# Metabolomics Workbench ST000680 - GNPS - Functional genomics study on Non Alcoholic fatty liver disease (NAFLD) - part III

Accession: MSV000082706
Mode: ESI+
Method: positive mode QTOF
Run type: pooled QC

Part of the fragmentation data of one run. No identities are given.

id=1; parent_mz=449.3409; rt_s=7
59.063,"30"
88.115,"4"
171.061,"1"
171.150,"2"
265.083,"2"
282.947,"1"
283.012,"2"
285.009,"2"
368.333,"7"
386.361,"2"
388.978,"7"
389.034,"4"
389.082,"2"
389.128,"3"
389.151,"2"
391.234,"2"
405.041,"2"
407.215,"2"
414.244,"3"
414.314,"3"
432.306,"2"
449.338,"100"
$$$$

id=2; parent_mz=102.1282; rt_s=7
58.066,"2"
60.045,"100"
60.082,"14"
102.125,"63"
$$$$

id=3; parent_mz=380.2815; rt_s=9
60.084,"3"
102.093,"1"
102.127,"100"
149.023,"4"
157.078,"1"
195.120,"1"
213.961,"1"
214.952,"3"
250.073,"1"
251.045,"6"
251.089,"2"
255.909,"1"
256.960,"3"
260.951,"1"
264.275,"1"
279.091,"5"
279.156,"1"
327.198,"2"
338.968,"10"
363.149,"2"
363.303,"4"
380.280,"28"
$$$$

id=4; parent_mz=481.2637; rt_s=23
112.895,"3"
120.966,"1"
136.940,"100"
202.969,"7"
218.943,"73"
234.916,"20"
284.804,"2"
284.971,"8"
299.989,"1"
300.946,"77"
307.011,"2"
308.853,"2"
316.920,"87"
317.113,"2"
382.949,"20"
382.999,"1"
398.925,"14"
444.918,"2"
$$$$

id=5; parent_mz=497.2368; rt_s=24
136.940,"28"
218.943,"20"
234.917,"15"
300.946,"10"
316.920,"29"
332.893,"6"
398.923,"11"
414.897,"2"
497.234,"100"
$$$$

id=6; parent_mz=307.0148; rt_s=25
112.896,"3"
136.937,"1"
140.939,"1"
166.951,"5"
167.083,"1"
208.940,"1"
208.966,"2"
209.000,"2"
209.019,"1"
209.068,"1"
220.186,"1"
225.033,"1"
225.052,"1"
225.088,"1"
225.101,"1"
230.082,"1"
247.017,"1"
247.076,"1"
290.110,"1"
307.014,"100"
$$$$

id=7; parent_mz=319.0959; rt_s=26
94.929,"1"
122.924,"2"
136.940,"46"
137.941,"1"
138.938,"68"
138.995,"1"
218.943,"19"
220.902,"3"
220.941,"38"
233.036,"4"
234.916,"4"
236.914,"24"
237.028,"1"
258.979,"1"
274.909,"2"
319.098,"100"
$$$$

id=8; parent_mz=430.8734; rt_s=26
136.940,"73"
166.951,"1"
168.948,"2"
176.880,"1"
234.917,"100"
235.016,"1"
330.956,"1"
331.842,"2"
332.896,"94"
332.955,"1"
332.996,"1"
430.873,"28"
$$$$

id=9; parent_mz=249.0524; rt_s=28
69.071,"1"
97.031,"1"
116.891,"1"
133.066,"1"
135.128,"1"
136.936,"1"
140.076,"2"
150.980,"3"
154.078,"3"
166.951,"23"
168.089,"2"
186.100,"11"
187.106,"1"
189.017,"1"
200.099,"1"
214.108,"1"
214.153,"3"
231.152,"3"
232.086,"1"
232.111,"12"
232.166,"5"
249.053,"100"
$$$$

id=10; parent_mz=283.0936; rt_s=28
114.960,"5"
119.052,"6"
133.065,"1"
135.077,"4"
136.090,"2"
141.062,"2"
152.081,"1"
162.985,"1"
171.025,"4"
181.082,"4"
209.057,"1"
223.093,"5"
223.120,"1"
229.160,"1"
233.162,"3"
247.171,"1"
248.138,"1"
265.153,"3"
265.172,"5"
265.218,"6"
266.149,"4"
283.095,"100"
$$$$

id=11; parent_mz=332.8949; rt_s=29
136.940,"97"
136.982,"3"
168.947,"3"
176.877,"3"
188.935,"2"
205.089,"3"
212.093,"1"
215.107,"1"
233.161,"2"
234.917,"100"
235.033,"3"
251.111,"3"
251.127,"6"
266.150,"3"
280.225,"2"
283.110,"2"
297.152,"2"
297.184,"5"
315.129,"2"
316.184,"3"
316.217,"5"
332.892,"36"
$$$$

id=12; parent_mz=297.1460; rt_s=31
59.063,"5"
93.073,"1"
105.068,"1"
121.027,"1"
133.064,"13"
149.023,"37"
150.026,"37"
195.097,"1"
205.085,"4"
206.088,"11"
223.173,"1"
237.112,"1"
237.150,"2"
261.186,"2"
261.221,"2"
265.180,"2"
279.120,"2"
279.192,"3"
279.232,"9"
280.164,"16"
280.224,"1"
297.144,"100"
$$$$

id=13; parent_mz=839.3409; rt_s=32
425.135,"38"
453.166,"100"
839.338,"15"
$$$$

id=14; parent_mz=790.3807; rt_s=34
105.071,"5"
119.089,"2"
121.066,"3"
129.053,"1"
267.124,"7"
281.099,"2"
281.123,"1"
369.160,"2"
375.209,"2"
376.266,"4"
387.179,"100"
404.208,"63"
415.211,"11"
425.132,"1"
432.235,"8"
453.159,"9"
453.181,"5"
454.170,"13"
455.157,"2"
456.182,"1"
730.237,"2"
790.373,"40"
$$$$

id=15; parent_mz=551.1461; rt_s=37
451.718,"2"
453.167,"100"
551.142,"14"
$$$$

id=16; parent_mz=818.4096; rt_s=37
105.069,"1"
119.085,"10"
135.079,"2"
267.123,"2"
281.136,"5"
295.115,"1"
369.165,"1"
387.177,"28"
397.206,"1"
404.206,"20"
415.210,"100"
432.237,"65"
818.408,"48"
$$$$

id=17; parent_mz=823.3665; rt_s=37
409.160,"22"
409.197,"2"
409.234,"2"
437.191,"100"
453.164,"11"
823.367,"43"
$$$$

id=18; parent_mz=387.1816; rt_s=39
77.040,"2"
83.051,"3"
91.057,"1"
102.130,"2"
105.070,"48"
119.049,"2"
121.065,"8"
133.069,"2"
147.064,"2"
157.098,"1"
175.015,"34"
201.127,"1"
227.048,"2"
231.078,"9"
267.122,"6"
275.068,"11"
281.107,"3"
310.204,"1"
330.102,"2"
331.130,"100"
369.160,"1"
369.200,"4"
$$$$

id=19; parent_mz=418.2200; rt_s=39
69.036,"1"
119.085,"27"
120.089,"24"
121.093,"8"
122.095,"2"
133.064,"2"
135.082,"3"
136.083,"3"
137.085,"2"
267.116,"1"
282.144,"1"
284.142,"1"
309.207,"1"
333.232,"1"
377.121,"1"
383.252,"2"
383.285,"1"
383.312,"1"
400.221,"1"
401.189,"2"
401.342,"2"
418.220,"100"
$$$$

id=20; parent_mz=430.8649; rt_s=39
67.058,"2"
105.075,"6"
119.084,"16"
120.092,"7"
129.052,"4"
133.063,"84"
133.101,"1"
135.073,"2"
151.073,"10"
261.112,"2"
279.123,"13"
297.132,"100"
395.298,"10"
413.200,"4"
414.190,"15"
414.202,"16"
415.193,"15"
415.216,"56"
$$$$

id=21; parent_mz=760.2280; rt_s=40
119.085,"3"
281.136,"2"
284.008,"2"
284.025,"2"
302.027,"3"
302.035,"2"
345.020,"5"
345.278,"2"
346.020,"100"
346.201,"9"
346.250,"4"
346.315,"4"
415.213,"40"
432.234,"17"
437.201,"4"
453.167,"9"
453.190,"6"
454.155,"14"
454.185,"2"
456.154,"2"
656.174,"3"
760.221,"75"
$$$$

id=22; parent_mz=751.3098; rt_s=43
337.103,"12"
437.192,"100"
453.165,"3"
751.305,"20"
$$$$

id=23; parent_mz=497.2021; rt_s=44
83.063,"2"
111.092,"2"
119.087,"1"
129.105,"2"
139.022,"2"
143.020,"2"
155.017,"3"
157.033,"3"
185.024,"2"
229.057,"13"
230.246,"1"
261.096,"1"
363.132,"19"
437.192,"57"
437.244,"2"
438.152,"2"
438.196,"5"
462.324,"4"
462.368,"2"
479.334,"2"
480.200,"4"
497.201,"100"
$$$$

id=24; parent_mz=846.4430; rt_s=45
119.086,"10"
135.081,"3"
281.138,"7"
295.117,"2"
397.199,"3"
415.210,"100"
432.237,"40"
846.439,"18"
$$$$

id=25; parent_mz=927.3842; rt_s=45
379.104,"2"
437.193,"3"
453.158,"19"
454.161,"1"
513.119,"4"
513.176,"100"
513.363,"1"
867.352,"53"
927.380,"68"
$$$$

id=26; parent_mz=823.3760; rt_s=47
409.172,"18"
437.193,"100"
453.170,"2"
455.168,"2"
823.379,"55"
$$$$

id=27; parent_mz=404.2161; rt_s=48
175.015,"17"
231.078,"3"
267.122,"1"
275.070,"5"
331.131,"64"
369.261,"1"
387.193,"100"
387.267,"1"
404.217,"11"
$$$$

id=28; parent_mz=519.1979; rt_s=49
119.086,"4"
120.086,"2"
297.129,"1"
303.133,"2"
325.095,"1"
415.205,"5"
416.210,"9"
416.235,"2"
437.192,"100"
459.174,"20"
502.291,"9"
519.193,"27"
$$$$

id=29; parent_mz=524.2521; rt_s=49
175.013,"1"
231.081,"2"
249.187,"1"
331.128,"8"
339.043,"1"
377.091,"3"
387.189,"7"
394.084,"1"
395.099,"13"
433.152,"6"
450.155,"2"
451.164,"100"
471.347,"1"
489.355,"1"
507.229,"7"
507.358,"1"
507.382,"1"
524.257,"24"
$$$$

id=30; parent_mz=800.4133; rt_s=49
119.088,"7"
135.083,"2"
281.137,"7"
313.122,"9"
351.184,"1"
369.180,"45"
385.116,"2"
385.182,"2"
386.180,"1"
386.210,"32"
386.291,"2"
397.201,"3"
413.905,"2"
414.233,"1"
415.207,"100"
432.237,"34"
449.139,"3"
522.240,"4"
783.387,"2"
800.413,"42"
$$$$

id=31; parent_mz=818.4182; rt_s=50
119.086,"4"
253.131,"1"
281.141,"2"
331.130,"14"
386.205,"2"
387.115,"1"
387.190,"100"
403.242,"1"
404.217,"26"
404.284,"2"
415.209,"43"
416.216,"2"
417.218,"1"
432.237,"15"
801.381,"4"
818.426,"51"
$$$$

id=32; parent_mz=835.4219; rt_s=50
287.146,"3"
419.179,"1"
420.190,"2"
420.220,"2"
421.218,"100"
437.193,"35"
835.414,"70"
$$$$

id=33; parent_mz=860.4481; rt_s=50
119.085,"8"
133.100,"6"
135.082,"3"
281.138,"2"
281.153,"1"
295.150,"3"
411.193,"1"
415.207,"21"
429.227,"100"
432.230,"6"
432.249,"2"
437.202,"2"
438.197,"2"
445.259,"5"
446.214,"2"
446.254,"53"
453.151,"3"
453.173,"3"
454.148,"1"
456.182,"1"
474.265,"1"
474.297,"2"
$$$$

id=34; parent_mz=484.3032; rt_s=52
69.044,"1"
88.113,"28"
100.114,"1"
273.257,"1"
283.181,"1"
301.215,"1"
317.253,"1"
319.227,"2"
319.272,"1"
371.184,"1"
385.341,"2"
389.338,"3"
395.323,"1"
403.353,"7"
413.338,"7"
413.361,"2"
429.327,"1"
431.350,"16"
449.321,"1"
449.364,"17"
467.365,"13"
484.303,"100"
$$$$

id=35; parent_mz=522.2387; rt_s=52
260.992,"4"
337.023,"9"
393.086,"38"
449.148,"100"
466.181,"3"
505.212,"9"
522.238,"21"
$$$$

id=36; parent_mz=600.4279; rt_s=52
119.084,"22"
119.091,"9"
133.086,"10"
177.112,"13"
186.221,"93"
230.245,"65"
231.250,"12"
232.250,"7"
239.154,"13"
281.136,"17"
283.179,"12"
327.196,"6"
371.219,"21"
407.346,"6"
415.212,"100"
415.252,"15"
494.167,"14"
547.421,"8"
565.420,"7"
565.442,"20"
583.425,"22"
583.468,"14"
$$$$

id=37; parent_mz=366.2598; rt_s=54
88.077,"2"
88.113,"100"
91.052,"2"
279.088,"3"
279.102,"3"
282.192,"1"
323.006,"1"
348.291,"5"
349.244,"2"
349.269,"1"
349.312,"4"
366.265,"34"
$$$$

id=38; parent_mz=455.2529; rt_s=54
59.063,"22"
420.326,"1"
438.345,"1"
453.720,"1"
455.253,"100"
$$$$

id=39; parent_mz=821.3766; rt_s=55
407.182,"81"
423.147,"1"
437.192,"100"
453.168,"18"
479.234,"7"
543.165,"2"
821.387,"59"
$$$$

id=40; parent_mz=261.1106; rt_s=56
83.048,"9"
96.091,"3"
98.976,"21"
99.011,"4"
99.981,"10"
133.067,"10"
140.007,"6"
141.004,"6"
158.997,"6"
159.031,"6"
159.998,"6"
160.034,"2"
201.021,"3"
201.065,"10"
201.074,"10"
229.109,"12"
243.178,"8"
243.209,"6"
244.190,"5"
244.200,"5"
244.233,"3"
261.114,"100"
$$$$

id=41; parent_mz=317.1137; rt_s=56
81.070,"2"
93.072,"1"
98.973,"2"
109.104,"2"
111.118,"2"
133.104,"2"
145.122,"1"
173.153,"2"
203.171,"2"
239.139,"2"
240.209,"4"
246.226,"2"
250.185,"5"
256.964,"8"
264.238,"7"
268.198,"7"
281.245,"7"
282.249,"39"
299.256,"4"
300.225,"6"
300.263,"14"
317.113,"100"
$$$$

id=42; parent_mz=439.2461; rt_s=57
111.041,"4"
111.046,"7"
119.086,"100"
133.065,"25"
211.107,"4"
261.109,"65"
277.109,"4"
287.228,"3"
304.117,"4"
305.175,"5"
319.148,"4"
321.240,"15"
329.203,"4"
338.217,"8"
339.205,"3"
376.315,"5"
386.318,"5"
403.321,"10"
421.339,"18"
$$$$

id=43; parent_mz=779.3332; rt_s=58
274.265,"3"
274.278,"2"
275.276,"8"
365.135,"70"
365.189,"3"
381.103,"5"
419.180,"1"
435.140,"4"
436.146,"2"
436.177,"2"
437.191,"100"
439.962,"1"
453.163,"1"
481.217,"1"
717.148,"2"
779.340,"34"
$$$$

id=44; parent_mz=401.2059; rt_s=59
59.063,"48"
88.113,"19"
89.117,"6"
119.086,"1"
131.086,"1"
133.065,"2"
160.125,"1"
187.113,"3"
188.113,"3"
233.117,"2"
234.120,"6"
240.124,"2"
300.167,"2"
335.128,"2"
338.181,"1"
341.097,"1"
344.122,"2"
360.209,"1"
365.292,"5"
366.279,"2"
384.197,"3"
401.209,"100"
$$$$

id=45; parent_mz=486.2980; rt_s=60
59.063,"2"
88.112,"26"
251.109,"2"
383.094,"2"
397.357,"2"
405.369,"4"
415.353,"15"
419.320,"2"
432.342,"3"
433.335,"3"
433.355,"10"
433.372,"9"
451.354,"7"
451.379,"9"
468.377,"8"
469.197,"4"
469.242,"4"
469.270,"3"
469.344,"2"
469.365,"8"
469.394,"6"
486.297,"100"
$$$$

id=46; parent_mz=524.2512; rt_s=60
133.087,"1"
165.030,"2"
175.015,"1"
249.183,"2"
331.131,"7"
339.041,"3"
377.091,"7"
387.195,"5"
387.215,"1"
394.100,"1"
395.100,"29"
433.155,"4"
449.731,"2"
450.150,"3"
451.163,"100"
489.365,"2"
507.223,"9"
507.363,"3"
524.259,"33"
$$$$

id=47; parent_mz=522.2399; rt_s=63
105.069,"6"
129.056,"1"
260.990,"7"
265.113,"1"
336.121,"1"
337.025,"9"
337.040,"1"
348.291,"4"
385.167,"4"
393.085,"43"
399.136,"1"
449.147,"100"
449.194,"2"
461.206,"3"
504.239,"2"
505.223,"55"
505.335,"5"
522.240,"56"
$$$$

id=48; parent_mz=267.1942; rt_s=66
57.073,"1"
80.975,"5"
98.984,"100"
107.080,"2"
123.078,"1"
155.046,"22"
184.154,"2"
211.107,"34"
249.141,"1"
249.197,"3"
249.206,"4"
$$$$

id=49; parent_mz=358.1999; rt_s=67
59.062,"13"
165.067,"9"
173.132,"10"
221.115,"11"
229.041,"11"
249.178,"9"
253.138,"8"
256.962,"81"
263.238,"9"
277.187,"10"
281.206,"14"
281.225,"12"
309.203,"38"
309.241,"47"
313.136,"14"
323.249,"11"
341.094,"93"
341.179,"11"
341.238,"9"
341.266,"22"
341.310,"9"
358.201,"100"
$$$$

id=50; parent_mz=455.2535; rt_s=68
59.062,"34"
121.104,"1"
143.119,"1"
156.135,"1"
177.143,"1"
335.142,"1"
336.189,"1"
337.219,"2"
373.253,"1"
391.347,"1"
395.172,"1"
395.219,"2"
401.348,"2"
419.357,"3"
420.329,"3"
437.324,"1"
437.359,"3"
438.331,"2"
438.368,"1"
455.252,"100"
$$$$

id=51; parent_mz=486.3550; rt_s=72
59.062,"2"
88.113,"30"
119.092,"2"
133.066,"2"
279.229,"2"
303.231,"2"
317.279,"2"
397.343,"4"
399.244,"6"
399.262,"2"
405.373,"6"
413.209,"2"
415.362,"24"
432.370,"5"
433.367,"30"
451.353,"6"
451.385,"10"
469.266,"6"
469.305,"2"
469.379,"23"
469.410,"3"
486.356,"100"
$$$$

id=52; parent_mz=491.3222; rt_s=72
59.062,"2"
104.107,"2"
147.080,"1"
166.054,"1"
184.075,"6"
308.246,"1"
343.263,"3"
357.265,"1"
377.317,"1"
427.343,"1"
447.317,"1"
473.363,"10"
473.422,"1"
474.316,"4"
491.322,"100"
$$$$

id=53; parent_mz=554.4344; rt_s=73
293.250,"5"
371.227,"5"
373.285,"5"
389.266,"9"
389.337,"11"
391.284,"7"
391.360,"6"
403.357,"6"
405.310,"9"
413.270,"13"
465.378,"5"
483.381,"11"
495.291,"6"
496.320,"19"
496.341,"9"
501.388,"31"
507.238,"5"
519.405,"100"
537.363,"10"
537.419,"74"
542.327,"13"
554.430,"81"
$$$$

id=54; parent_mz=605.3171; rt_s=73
59.064,"4"
59.074,"1"
104.110,"1"
184.072,"2"
442.314,"1"
442.339,"1"
502.311,"1"
502.335,"1"
503.259,"1"
520.338,"14"
529.346,"1"
545.290,"1"
545.306,"1"
545.327,"2"
546.330,"4"
547.323,"1"
547.346,"17"
574.305,"1"
587.456,"1"
588.403,"1"
588.447,"1"
605.320,"100"
$$$$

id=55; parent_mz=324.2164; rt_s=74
71.053,"8"
71.091,"10"
97.067,"3"
123.078,"7"
141.089,"7"
149.024,"100"
205.085,"65"
205.099,"9"
241.200,"5"
271.196,"10"
279.100,"10"
279.162,"78"
279.182,"5"
283.190,"15"
289.160,"10"
307.184,"32"
307.260,"21"
$$$$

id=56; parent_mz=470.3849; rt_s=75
88.114,"18"
113.058,"22"
186.070,"7"
247.135,"18"
259.202,"6"
279.230,"16"
291.270,"31"
371.330,"16"
389.342,"73"
392.357,"10"
393.336,"10"
399.321,"28"
407.340,"27"
416.356,"25"
417.333,"100"
434.365,"34"
435.345,"83"
435.369,"10"
452.383,"29"
453.227,"18"
453.353,"97"
470.379,"83"
$$$$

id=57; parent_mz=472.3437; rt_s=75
119.085,"24"
135.077,"3"
263.139,"9"
279.121,"6"
377.343,"10"
383.335,"4"
391.354,"21"
395.351,"22"
397.201,"6"
399.258,"4"
401.330,"5"
401.345,"12"
409.381,"6"
419.346,"23"
423.345,"6"
437.358,"9"
437.381,"3"
455.246,"89"
455.325,"3"
455.350,"4"
455.370,"40"
472.341,"100"
$$$$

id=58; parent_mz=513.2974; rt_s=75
59.064,"10"
184.073,"3"
299.255,"3"
319.262,"1"
432.388,"3"
442.360,"2"
442.386,"3"
453.229,"6"
454.200,"1"
454.244,"12"
460.346,"3"
460.390,"4"
478.384,"8"
478.428,"1"
495.345,"2"
495.401,"2"
496.387,"6"
496.408,"5"
506.321,"2"
513.298,"100"
$$$$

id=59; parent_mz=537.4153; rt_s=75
223.156,"12"
339.242,"14"
357.265,"7"
373.280,"13"
389.335,"11"
392.284,"7"
450.135,"15"
465.361,"19"
477.291,"8"
484.385,"9"
484.403,"20"
501.328,"6"
501.395,"42"
502.393,"30"
502.418,"18"
519.398,"45"
519.423,"20"
520.236,"16"
520.398,"18"
520.413,"12"
530.311,"8"
537.413,"100"
$$$$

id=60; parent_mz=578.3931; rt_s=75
104.108,"2"
184.073,"12"
451.162,"1"
502.325,"6"
520.339,"100"
578.394,"16"
$$$$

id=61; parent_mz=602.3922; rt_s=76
104.106,"2"
184.072,"11"
526.329,"6"
544.339,"100"
602.388,"21"
$$$$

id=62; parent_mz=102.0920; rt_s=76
57.073,"1"
60.047,"100"
60.083,"16"
102.092,"78"
$$$$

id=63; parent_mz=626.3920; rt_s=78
104.107,"2"
184.070,"7"
461.213,"2"
485.255,"1"
537.439,"1"
544.311,"2"
550.328,"7"
558.293,"2"
566.309,"5"
566.341,"1"
568.337,"100"
573.447,"2"
591.457,"2"
609.462,"2"
626.399,"15"
$$$$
